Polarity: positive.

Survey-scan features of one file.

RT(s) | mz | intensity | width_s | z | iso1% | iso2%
630 | 346.288 | 3.1e1 | 7 | - | - | -
633 | 154.991 | 4.9e1 | 4 | - | - | -
635 | 354.270 | 3.6e1 | 13 | - | - | -
636 | 182.975 | 3.5e1 | 4 | - | - | -
639 | 130.962 | 4.5e1 | 4 | - | - | -
639 | 154.988 | 3.9e1 | 4 | - | - | -
640 | 130.965 | 6.1e1 | 40 | - | - | -
640 | 354.275 | 3.2e1 | 12 | - | - | -
641 | 110.016 | 6.6e1 | 394 | - | - | -
641 | 139.985 | 4.3e1 | 17 | - | - | -
643 | 113.963 | 8.1e1 | 97 | 1 | 11 | -
643 | 184.983 | 3.5e1 | 8 | - | - | -
644 | 128.950 | 5.5e1 | 33 | - | - | -
647 | 128.949 | 4.8e1 | 9 | - | - | -
647 | 111.518 | 3.7e1 | 28 | - | - | -
648 | 184.978 | 3.4e1 | 4 | - | - | -
649 | 154.987 | 3.6e1 | 5 | - | - | -
651 | 184.982 | 4.0e1 | 6 | - | - | -
653 | 186.957 | 7.7e1 | 7 | - | - | -
654 | 139.985 | 4.1e1 | 8 | - | - | -
657 | 154.984 | 4.6e1 | 4 | - | - | -
657 | 101.068 | 3.1e1 | 29 | - | - | -
664 | 186.955 | 8.1e1 | 13 | - | - | -
666 | 182.970 | 5.6e1 | 6 | - | - | -
668 | 149.951 | 3.3e1 | 24 | - | - | -
671 | 143.961 | 3.4e1 | 5 | - | - | -
672 | 154.988 | 3.7e1 | 5 | - | - | -
673 | 102.012 | 3.9e1 | 4 | - | - | -
674 | 128.950 | 4.8e1 | 28 | - | - | -
675 | 186.959 | 7.9e1 | 7 | - | - | -
675 | 184.982 | 4.5e1 | 25 | - | - | -
679 | 154.986 | 4.2e1 | 10 | - | - | -
681 | 130.967 | 4.9e1 | 6 | - | - | -
681 | 182.975 | 4.2e1 | 3 | - | - | -
690 | 186.954 | 6.3e1 | 4 | - | - | -
691 | 182.982 | 3.4e1 | 3 | - | - | -
692 | 115.963 | 3.1e1 | 36 | - | - | -
692 | 184.980 | 5.5e1 | 21 | - | - | -
693 | 149.949 | 3.1e1 | 5 | - | - | -
693 | 128.949 | 3.8e1 | 29 | - | - | -
694 | 184.983 | 4.8e1 | 9 | - | - | -
695 | 182.970 | 3.5e1 | 5 | - | - | -
698 | 101.069 | 4.3e1 | 46 | - | - | -
699 | 139.986 | 5.0e1 | 6 | - | - | -
699 | 335.266 | 3.8e1 | 13 | - | - | -
701 | 528.379 | 3.8e1 | 3 | - | - | -
701 | 186.957 | 7.5e1 | 23 | - | - | -
704 | 291.243 | 3.4e1 | 5 | - | - | -
704 | 366.305 | 3.1e1 | 12 | - | - | -
707 | 154.982 | 4.4e1 | 4 | - | - | -
707 | 184.984 | 6.0e1 | 15 | - | - | -
707 | 366.317 | 5.6e1 | 3 | - | - | -
707 | 423.311 | 3.2e1 | 6 | - | - | -
707 | 586.430 | 3.1e1 | 7 | - | - | -
708 | 616.429 | 3.8e1 | 10 | - | - | -
708 | 143.958 | 3.3e1 | 23 | - | - | -
708 | 498.373 | 3.5e1 | 8 | 1 | 35 | -
709 | 139.988 | 5.5e1 | 4 | - | - | -
709 | 184.980 | 4.8e1 | 6 | - | - | -
709 | 396.318 | 5.6e1 | 7 | - | - | -
709 | 542.403 | 3.7e1 | 4 | - | - | -
709 | 529.385 | 3.4e1 | 7 | - | - | -
710 | 572.410 | 7.5e1 | 13 | - | - | -
710 | 529.393 | 3.4e1 | 13 | - | - | -
711 | 335.264 | 7.2e1 | 4 | - | - | -
711 | 401.271 | 3.6e1 | 6 | - | - | -
712 | 335.270 | 6.7e1 | 10 | - | - | -
712 | 454.354 | 5.9e1 | 3 | - | - | -
712 | 379.291 | 5.0e1 | 9 | - | - | -
712 | 182.970 | 4.7e1 | 3 | - | - | -
713 | 485.366 | 4.1e1 | 11 | - | - | -
714 | 141.955 | 4.5e1 | 4 | - | - | -
715 | 158.961 | 1.1e2 | 38 | - | - | -
715 | 454.359 | 6.0e1 | 7 | - | - | -
715 | 485.373 | 3.5e1 | 4 | - | - | -
716 | 158.003 | 7.7e1 | 5 | - | - | -
716 | 291.246 | 3.7e1 | 4 | - | - | -
716 | 542.399 | 3.6e1 | 4 | 1 | 44 | -
717 | 184.981 | 5.1e1 | 5 | - | - | -
717 | 396.323 | 6.5e1 | 7 | - | - | -
717 | 379.296 | 4.4e1 | 4 | - | - | -
718 | 158.000 | 8.7e1 | 75 | - | - | -
719 | 141.959 | 5.5e1 | 11 | - | - | -
719 | 441.345 | 3.7e1 | 6 | - | - | -
719 | 485.359 | 3.6e1 | 4 | - | - | -
719 | 572.405 | 8.3e1 | 10 | - | - | -
719 | 366.309 | 5.6e1 | 14 | - | - | -
720 | 335.266 | 6.9e1 | 22 | - | - | -
720 | 410.331 | 6.9e1 | 15 | - | - | -
721 | 454.352 | 6.4e1 | 9 | - | - | -
722 | 158.959 | 1.1e2 | 10 | - | - | -
722 | 184.982 | 5.7e1 | 7 | - | - | -
723 | 423.316 | 4.1e1 | 14 | - | - | -
723 | 379.290 | 4.9e1 | 9 | - | - | -
723 | 401.277 | 3.6e1 | 8 | - | - | -
724 | 616.440 | 5.0e1 | 8 | - | - | -
724 | 498.377 | 7.0e1 | 31 | - | - | -
724 | 154.987 | 3.7e1 | 7 | - | - | -
725 | 542.401 | 4.4e1 | 10 | - | - | -
725 | 485.369 | 3.9e1 | 7 | - | - | -
725 | 529.394 | 3.6e1 | 14 | - | - | -
726 | 410.334 | 6.8e1 | 10 | - | - | -
727 | 380.317 | 3.3e1 | 6 | - | - | -
728 | 542.406 | 4.3e1 | 5 | 1 | 38 | -
728 | 141.956 | 5.4e1 | 3 | - | - | -
729 | 401.272 | 3.5e1 | 12 | - | - | -
731 | 366.310 | 5.3e1 | 7 | - | - | -
732 | 485.373 | 4.6e1 | 6 | - | - | -
732 | 441.344 | 3.3e1 | 8 | - | - | -
733 | 141.957 | 5.5e1 | 15 | - | - | -
734 | 616.437 | 6.5e1 | 3 | - | - | -
734 | 401.268 | 3.3e1 | 5 | - | - | -
734 | 441.350 | 3.1e1 | 2 | - | - | -
735 | 366.315 | 6.8e1 | 6 | - | - | -
735 | 115.963 | 3.1e1 | 17 | - | - | -
735 | 528.386 | 1.1e2 | 40 | - | - | -
735 | 380.307 | 3.7e1 | 5 | - | - | -
736 | 440.340 | 1.2e2 | 43 | 1 | 28 | -
736 | 572.411 | 8.7e1 | 18 | - | - | -
737 | 410.330 | 7.2e1 | 12 | - | - | -
737 | 379.292 | 5.3e1 | 14 | - | - | -
737 | 529.391 | 4.9e1 | 8 | - | - | -
738 | 401.270 | 3.3e1 | 10 | - | - | -
738 | 467.344 | 3.2e1 | 4 | - | - | -
739 | 454.353 | 6.8e1 | 15 | - | - | -
739 | 445.296 | 3.4e1 | 6 | - | - | -
739 | 467.336 | 3.2e1 | 11 | - | - | -
740 | 423.312 | 4.4e1 | 16 | - | - | -
740 | 542.404 | 4.3e1 | 7 | - | - | -
740 | 143.958 | 4.0e1 | 20 | - | - | -
740 | 396.318 | 6.4e1 | 39 | - | - | -
741 | 149.023 | 7.5e1 | 8 | - | - | -
741 | 335.269 | 6.4e1 | 11 | - | - | -
741 | 468.358 | 3.4e1 | 5 | - | - | -
742 | 112.516 | 3.5e1 | 31 | - | - | -
742 | 279.150 | 3.5e1 | 13 | - | - | -
742 | 498.383 | 5.4e1 | 8 | - | - | -
742 | 424.337 | 3.2e1 | 4 | - | - | -
743 | 186.965 | 5.4e1 | 6 | - | - | -
743 | 379.287 | 3.9e1 | 8 | - | - | -
744 | 380.319 | 4.0e1 | 13 | - | - | -
746 | 512.387 | 4.1e1 | 12 | - | - | -
747 | 454.358 | 4.9e1 | 5 | - | - | -
747 | 410.330 | 4.9e1 | 3 | - | - | -
749 | 140.994 | 3.8e1 | 11 | - | - | -
750 | 139.986 | 7.1e1 | 56 | - | - | -
750 | 528.386 | 6.7e1 | 10 | - | - | -
750 | 186.964 | 6.4e1 | 10 | - | - | -
751 | 556.413 | 5.0e1 | 15 | 1 | 33 | -
751 | 149.951 | 3.2e1 | 29 | - | - | -
752 | 141.980 | 3.8e1 | 5 | - | - | -
754 | 454.356 | 3.9e1 | 11 | - | - | -
755 | 468.368 | 4.5e1 | 11 | - | - | -
755 | 335.270 | 3.7e1 | 9 | - | - | -
755 | 572.416 | 3.4e1 | 13 | - | - | -
755 | 423.317 | 3.2e1 | 7 | - | - | -
756 | 512.393 | 5.0e1 | 9 | - | - | -
756 | 279.153 | 4.2e1 | 9 | 1 | 27 | -
758 | 182.964 | 6.4e1 | 7 | - | - | -
758 | 528.390 | 5.8e1 | 15 | - | - | -
758 | 380.310 | 3.1e1 | 5 | - | - | -
759 | 115.963 | 3.7e1 | 27 | - | - | -
760 | 396.326 | 3.7e1 | 8 | - | - | -
760 | 468.361 | 3.2e1 | 3 | - | - | -
761 | 205.083 | 3.1e1 | 28 | - | - | -
761 | 600.439 | 3.8e1 | 25 | 1 | 37 | -
763 | 141.980 | 3.9e1 | 8 | - | - | -
763 | 512.389 | 4.9e1 | 4 | - | - | -
763 | 556.414 | 4.7e1 | 15 | - | - | -
764 | 512.397 | 5.0e1 | 6 | - | - | -
764 | 572.406 | 3.2e1 | 4 | - | - | -
766 | 182.963 | 5.9e1 | 8 | 1 | 16 | -
766 | 335.265 | 3.7e1 | 12 | - | - | -
768 | 600.435 | 3.8e1 | 3 | - | - | -
768 | 141.957 | 4.6e1 | 13 | - | - | -
769 | 149.021 | 1.1e2 | 36 | - | - | -
769 | 184.983 | 8.8e1 | 45 | - | - | -
770 | 396.323 | 4.3e1 | 9 | - | - | -
770 | 572.407 | 3.2e1 | 9 | - | - | -
771 | 600.442 | 3.3e1 | 4 | - | - | -
771 | 140.993 | 3.7e1 | 6 | - | - | -
774 | 440.343 | 6.5e1 | 19 | - | - | -
774 | 484.365 | 6.5e1 | 12 | - | - | -
774 | 528.386 | 5.7e1 | 16 | - | - | -
774 | 454.362 | 4.1e1 | 5 | - | - | -
775 | 468.372 | 5.2e1 | 3 | - | - | -
775 | 182.960 | 5.9e1 | 10 | - | - | -
775 | 102.506 | 3.8e1 | 23 | - | - | -
775 | 380.307 | 3.4e1 | 6 | - | - | -
776 | 498.383 | 3.6e1 | 7 | - | - | -
776 | 335.269 | 3.4e1 | 10 | - | - | -
777 | 141.982 | 5.1e1 | 8 | - | - | -
777 | 396.315 | 4.7e1 | 5 | - | - | -
778 | 141.956 | 5.1e1 | 4 | - | - | -
778 | 468.364 | 4.8e1 | 3 | - | - | -
778 | 140.994 | 3.9e1 | 11 | - | - | -
779 | 512.389 | 5.8e1 | 21 | - | - | -
781 | 614.444 | 3.1e1 | 4 | - | - | -
782 | 182.964 | 6.2e1 | 15 | - | - | -
782 | 468.366 | 4.6e1 | 25 | - | - | -
